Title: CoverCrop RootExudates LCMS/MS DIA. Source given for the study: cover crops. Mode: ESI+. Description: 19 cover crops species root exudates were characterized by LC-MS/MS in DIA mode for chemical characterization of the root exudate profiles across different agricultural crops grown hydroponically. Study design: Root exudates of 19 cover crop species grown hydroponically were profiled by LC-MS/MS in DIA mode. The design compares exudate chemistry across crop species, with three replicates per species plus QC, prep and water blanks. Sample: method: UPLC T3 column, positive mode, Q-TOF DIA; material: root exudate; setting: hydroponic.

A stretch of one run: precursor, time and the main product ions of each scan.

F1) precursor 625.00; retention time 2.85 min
m/z 77.0388,0.031;91.0546,0.046;96.0808,0.035;107.0494,0.046;114.0919,0.035;120.0812,0.049;130.0880,0.093;136.0752,0.078;137.0836,0.104;144.0809,0.031;147.0777,0.031;151.0756,0.048;207.1028,0.049;231.0779,0.042;259.1189,0.062;261.1313,1.000;261.2949,0.035;262.1354,0.126;277.1291,0.197;278.1328,0.031;284.1146,0.126;319.1512,0.109.

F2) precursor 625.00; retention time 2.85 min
m/z 77.0391,0.053;91.0544,0.072;107.0499,0.086;114.0917,0.058;115.0541,0.054;120.0811,0.078;130.0896,0.114;136.0759,0.112;137.0836,0.122;147.0779,0.053;151.0753,0.066;160.1123,0.059;174.1487,0.052;207.1014,0.080;231.0779,0.052;259.1194,0.074;261.1313,1.000;262.1358,0.134;265.1299,0.055;277.1291,0.240;284.1144,0.137;319.1508,0.130.

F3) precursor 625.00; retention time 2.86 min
m/z 77.0388,0.099;91.0545,0.159;107.0500,0.162;114.0918,0.127;115.0543,0.100;120.0810,0.150;130.0878,0.097;136.0757,0.158;137.0840,0.148;147.0776,0.125;160.1120,0.119;174.1483,0.118;207.1019,0.163;220.1336,0.099;261.1313,1.000;262.1364,0.148;265.1320,0.112;277.1291,0.261;279.0945,0.098;284.1157,0.165;319.1508,0.158;393.2456,0.098.

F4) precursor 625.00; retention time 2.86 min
m/z 77.0391,0.231;91.0546,0.328;98.0968,0.212;105.0702,0.209;107.0497,0.362;114.0918,0.262;115.0542,0.207;120.0811,0.360;121.0652,0.209;136.0757,0.258;147.0782,0.335;160.1125,0.290;174.1485,0.230;206.0938,0.234;207.1022,0.377;220.1343,0.259;261.1314,1.000;265.1308,0.234;277.1299,0.280;281.1487,0.260;393.2472,0.242;407.1906,0.205.

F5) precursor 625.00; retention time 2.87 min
m/z 77.0388,0.541;86.0968,0.478;91.0547,0.861;107.0498,0.864;114.0914,0.541;115.0544,0.541;120.0810,0.866;121.0656,0.560;130.0510,0.658;136.0756,0.538;147.0784,0.957;160.1115,0.702;174.1490,0.556;201.0469,0.469;206.0939,0.655;207.1017,1.000;220.1333,0.648;237.0593,0.532;261.1313,0.999;265.1300,0.599;281.1488,0.608;393.2468,0.602.

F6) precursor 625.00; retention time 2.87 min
m/z 77.0389,0.521;86.0966,0.462;91.0542,0.773;98.0968,0.458;105.0703,0.461;107.0497,0.813;114.0922,0.521;115.0539,0.511;120.0809,0.915;121.0654,0.536;130.0506,0.681;134.0968,0.482;147.0781,1.000;160.1121,0.913;174.1486,0.513;206.0938,0.573;207.1018,0.969;220.1332,0.850;261.1312,0.480;265.1314,0.613;281.1488,0.612;393.2469,0.606.

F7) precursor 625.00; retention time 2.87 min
m/z 77.0390,0.407;86.0967,0.467;91.0543,0.624;105.0698,0.385;107.0496,0.637;115.0547,0.396;120.0810,0.791;121.0653,0.389;130.0514,0.621;134.0964,0.367;145.0901,0.446;147.0775,0.727;160.1120,1.000;174.1487,0.399;191.0715,0.388;206.0947,0.543;207.1021,0.874;220.1337,0.875;237.0625,0.486;265.1305,0.491;281.1484,0.445;393.2481,0.554.

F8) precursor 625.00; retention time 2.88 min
m/z 77.0390,0.379;86.0966,0.352;91.0546,0.608;105.0701,0.359;107.0497,0.552;115.0548,0.393;120.0811,0.707;130.0508,0.467;145.0909,0.405;146.0962,0.371;147.0779,0.573;160.1123,1.000;174.1485,0.411;191.0721,0.424;206.0938,0.537;207.1016,0.833;220.1338,0.935;237.0643,0.538;265.1309,0.486;281.1489,0.500;393.2466,0.540;407.1880,0.339.

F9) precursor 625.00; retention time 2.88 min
m/z 77.0386,0.430;86.0967,0.392;91.0548,0.676;105.0705,0.430;107.0498,0.702;114.0920,0.422;115.0544,0.402;120.0812,0.780;130.0514,0.418;134.0970,0.403;145.0882,0.387;147.0773,0.506;160.1122,1.000;174.1492,0.484;191.0715,0.469;206.0943,0.640;207.1020,0.918;220.1338,0.976;237.0630,0.604;265.1316,0.523;281.1484,0.634;393.2466,0.697.

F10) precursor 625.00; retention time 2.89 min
m/z 77.0388,0.472;91.0545,0.722;105.0700,0.468;107.0497,0.627;114.0919,0.530;115.0545,0.500;120.0809,0.703;121.0654,0.479;134.0966,0.436;136.0762,0.427;158.0965,0.525;160.1115,0.719;174.1487,0.490;191.0704,0.424;206.0932,0.567;207.1020,1.000;220.1336,0.778;237.0630,0.752;265.1317,0.591;279.0935,0.434;281.1479,0.867;393.2472,0.874.

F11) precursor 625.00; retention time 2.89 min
m/z 77.0389,0.477;91.0547,0.739;105.0706,0.442;107.0494,0.636;114.0918,0.462;115.0545,0.429;120.0813,0.543;121.0650,0.447;134.0967,0.496;136.0755,0.416;158.0969,0.579;160.1117,0.503;174.1488,0.459;191.0718,0.443;206.0935,0.535;207.1023,0.825;220.1334,0.469;237.0631,0.769;265.1309,0.519;281.1476,0.902;307.1270,0.416;393.2474,1.000.

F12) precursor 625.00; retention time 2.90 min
m/z 91.0546,0.726;98.0967,0.424;105.0702,0.402;107.0498,0.653;114.0915,0.409;115.0540,0.467;120.0813,0.543;121.0651,0.521;134.0969,0.479;136.0759,0.433;158.0968,0.766;174.1478,0.494;191.0717,0.432;206.0934,0.501;207.1022,0.820;237.0612,0.614;265.1311,0.516;279.0945,0.448;281.1482,0.702;307.1281,0.459;393.2473,1.000;407.1882,0.482.

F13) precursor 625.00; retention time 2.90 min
m/z 86.0971,0.409;91.0549,0.646;98.0970,0.381;105.0703,0.419;107.0495,0.613;114.0920,0.427;115.0549,0.492;120.0812,0.541;121.0659,0.659;134.0969,0.534;136.0763,0.425;146.0631,0.401;158.0974,0.786;174.1492,0.485;191.0714,0.405;206.0929,0.479;207.1021,0.766;237.0596,0.570;265.1315,0.514;279.0939,0.404;281.1490,0.457;393.2479,1.000.

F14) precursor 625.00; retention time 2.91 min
m/z 77.0390,0.337;91.0547,0.588;98.0969,0.371;105.0704,0.361;107.0498,0.607;115.0544,0.452;120.0812,0.484;121.0649,0.589;134.0972,0.513;136.0761,0.350;146.0623,0.453;158.0969,0.876;174.1490,0.474;190.1235,0.336;206.0942,0.500;207.1017,0.751;237.0590,0.552;265.1308,0.416;279.0936,0.351;307.1270,0.364;393.2471,1.000;407.1880,0.361.

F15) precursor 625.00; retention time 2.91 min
m/z 85.0286,0.370;91.0543,0.629;98.0969,0.370;107.0494,0.709;115.0548,0.564;120.0810,0.500;121.0651,0.594;134.0966,0.557;136.0760,0.413;146.0622,0.561;158.0967,1.000;174.1484,0.428;181.0872,0.365;190.1229,0.436;191.0715,0.411;206.0940,0.581;207.1015,0.791;237.0586,0.600;265.1302,0.485;279.0945,0.359;393.2461,0.970;407.1883,0.361.

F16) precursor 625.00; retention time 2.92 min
m/z 85.0288,0.539;86.0967,0.371;91.0546,0.620;98.0970,0.376;107.0498,0.822;115.0546,0.543;120.0812,0.508;121.0660,0.658;134.0968,0.590;136.0762,0.392;146.0630,0.590;158.0965,0.988;174.1487,0.483;181.0875,0.365;190.1235,0.496;191.0710,0.388;206.0942,0.540;207.1021,0.814;237.0588,0.623;265.1308,0.497;393.2468,1.000;407.1875,0.362.

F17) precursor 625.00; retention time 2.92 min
m/z 85.0288,0.574;91.0543,0.555;107.0496,0.988;115.0542,0.529;120.0809,0.464;121.0658,0.627;134.0969,0.615;143.0754,0.411;146.0629,0.562;158.0968,1.000;174.1482,0.466;181.0875,0.381;190.1223,0.431;191.0716,0.446;201.0468,0.352;206.0932,0.567;207.1012,0.762;237.0599,0.678;265.1303,0.521;279.0934,0.365;393.2477,0.917;407.1890,0.346.

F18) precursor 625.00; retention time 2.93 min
m/z 77.0388,0.345;85.0289,0.480;91.0542,0.586;107.0497,0.987;115.0546,0.525;120.0810,0.433;121.0655,0.590;134.0967,0.555;136.0771,0.353;143.0751,0.362;146.0625,0.478;158.0966,1.000;174.1484,0.395;181.0873,0.356;190.1231,0.404;191.0719,0.399;206.0945,0.551;207.1024,0.739;237.0590,0.632;265.1313,0.481;280.1553,0.365;393.2471,0.825.

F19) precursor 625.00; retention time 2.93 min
m/z 77.0390,0.294;85.0287,0.276;91.0545,0.437;107.0498,0.795;115.0544,0.450;120.0811,0.407;121.0658,0.546;134.0968,0.536;136.0754,0.298;143.0741,0.305;146.0627,0.317;158.0968,1.000;174.1487,0.314;181.0865,0.287;190.1229,0.339;191.0716,0.359;206.0940,0.460;207.1019,0.675;237.0583,0.478;265.1310,0.457;280.1548,0.348;393.2470,0.710.

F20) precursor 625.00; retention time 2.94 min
m/z 91.0548,0.454;98.0970,0.244;107.0497,0.526;115.0548,0.438;120.0811,0.376;121.0658,0.478;121.0892,0.263;134.0971,0.476;136.0763,0.260;143.0748,0.313;158.0971,1.000;174.1485,0.262;176.0810,0.248;181.0864,0.280;190.1230,0.291;191.0706,0.314;206.0926,0.363;207.1020,0.652;237.0589,0.476;265.1309,0.432;280.1552,0.344;393.2476,0.646.

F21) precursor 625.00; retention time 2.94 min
m/z 77.0395,0.244;91.0544,0.376;98.0970,0.240;107.0498,0.379;115.0545,0.446;120.0812,0.370;121.0657,0.470;134.0969,0.494;143.0746,0.344;158.0970,1.000;174.1489,0.264;176.0811,0.267;181.0863,0.263;191.0715,0.344;206.0938,0.437;207.1020,0.622;237.0583,0.448;265.1311,0.442;279.0945,0.240;280.1557,0.322;393.2473,0.571;397.1732,0.241.

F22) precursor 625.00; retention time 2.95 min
m/z 91.0544,0.430;107.0502,0.305;115.0545,0.437;120.0812,0.385;121.0655,0.553;134.0973,0.603;136.0763,0.254;143.0743,0.312;158.0971,1.000;174.1491,0.285;176.0818,0.313;181.0873,0.294;191.0704,0.375;206.0941,0.464;207.1014,0.730;222.1135,0.246;237.0586,0.532;265.1305,0.455;279.0944,0.247;280.1550,0.316;393.2468,0.630;397.1724,0.402.

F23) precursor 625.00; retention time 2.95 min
m/z 91.0543,0.531;105.0703,0.316;115.0544,0.503;120.0807,0.481;121.0657,0.771;134.0963,0.893;143.0749,0.335;158.0967,0.999;174.1482,0.413;176.0812,0.383;181.0868,0.351;191.0705,0.548;206.0939,0.659;207.1015,1.000;222.1134,0.346;237.0586,0.736;265.1308,0.642;266.1377,0.319;280.1559,0.424;296.1250,0.408;393.2466,0.744;397.1723,0.629.

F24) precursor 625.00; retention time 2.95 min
m/z 91.0548,0.512;105.0699,0.293;115.0544,0.420;120.0811,0.471;121.0653,0.771;134.0968,0.946;136.0761,0.329;158.0970,0.696;174.1486,0.365;176.0828,0.384;181.0870,0.359;191.0714,0.552;206.0945,0.707;207.1015,1.000;222.1127,0.345;237.0589,0.695;265.1306,0.630;266.1376,0.308;280.1551,0.436;296.1239,0.305;393.2466,0.675;397.1714,0.491.

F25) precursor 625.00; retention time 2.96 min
m/z 91.0544,0.438;105.0704,0.258;115.0540,0.336;120.0810,0.426;121.0655,0.647;134.0966,1.000;136.0763,0.298;158.0963,0.391;161.0607,0.249;174.1487,0.312;176.0822,0.419;181.0871,0.317;191.0712,0.534;206.0937,0.654;207.1013,0.935;222.1127,0.311;237.0587,0.635;265.1308,0.601;266.1374,0.268;280.1548,0.425;393.2456,0.512;397.1720,0.275.

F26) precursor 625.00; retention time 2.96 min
m/z 91.0545,0.367;115.0541,0.271;120.0809,0.398;121.0651,0.562;134.0967,1.000;136.0761,0.256;158.0970,0.310;161.0611,0.246;174.1492,0.313;175.0766,0.274;176.0832,0.463;179.0952,0.251;181.0868,0.318;191.0709,0.542;206.0935,0.690;207.1012,0.953;222.1130,0.322;237.0587,0.595;265.1310,0.682;266.1378,0.286;280.1553,0.378;393.2466,0.489.

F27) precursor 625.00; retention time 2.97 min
m/z 91.0545,0.396;115.0546,0.309;120.0810,0.412;121.0650,0.559;134.0967,0.823;136.0755,0.234;158.0965,0.234;161.0606,0.232;174.1486,0.312;175.0766,0.264;176.0832,0.466;181.0868,0.319;191.0710,0.539;206.0939,0.740;207.1012,1.000;222.1134,0.319;237.0587,0.646;265.1311,0.668;266.1375,0.301;280.1560,0.332;366.1989,0.272;393.2466,0.464.

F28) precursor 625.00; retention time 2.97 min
m/z 91.0543,0.346;115.0539,0.256;120.0810,0.426;121.0654,0.556;134.0967,0.602;136.0762,0.247;161.0602,0.215;174.1493,0.280;175.0765,0.278;176.0815,0.415;181.0869,0.332;191.0718,0.571;206.0945,0.734;207.1017,1.000;222.1124,0.306;237.0587,0.681;265.1312,0.649;266.1377,0.312;280.1559,0.270;366.1999,0.346;393.2470,0.384;423.1211,0.231.

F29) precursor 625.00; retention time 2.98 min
m/z 91.0544,0.353;114.0917,0.223;115.0544,0.243;120.0812,0.357;121.0656,0.641;134.0966,0.426;136.0762,0.236;174.1484,0.268;175.0765,0.273;176.0818,0.418;181.0871,0.364;191.0715,0.579;206.0939,0.751;207.1012,1.000;222.1128,0.337;237.0586,0.695;265.1308,0.674;266.1371,0.274;281.1492,0.258;366.2001,0.382;393.2468,0.348;423.1212,0.227.

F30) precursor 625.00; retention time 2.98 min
m/z 91.0541,0.281;114.0917,0.198;115.0545,0.196;120.0808,0.256;121.0653,0.667;134.0971,0.315;161.0605,0.237;174.1486,0.187;175.0764,0.276;176.0828,0.448;181.0864,0.361;191.0712,0.566;206.0936,0.676;207.1013,1.000;222.1124,0.298;237.0584,0.736;265.1308,0.630;266.1372,0.272;281.1475,0.270;366.1997,0.292;393.2469,0.295;423.1201,0.218.
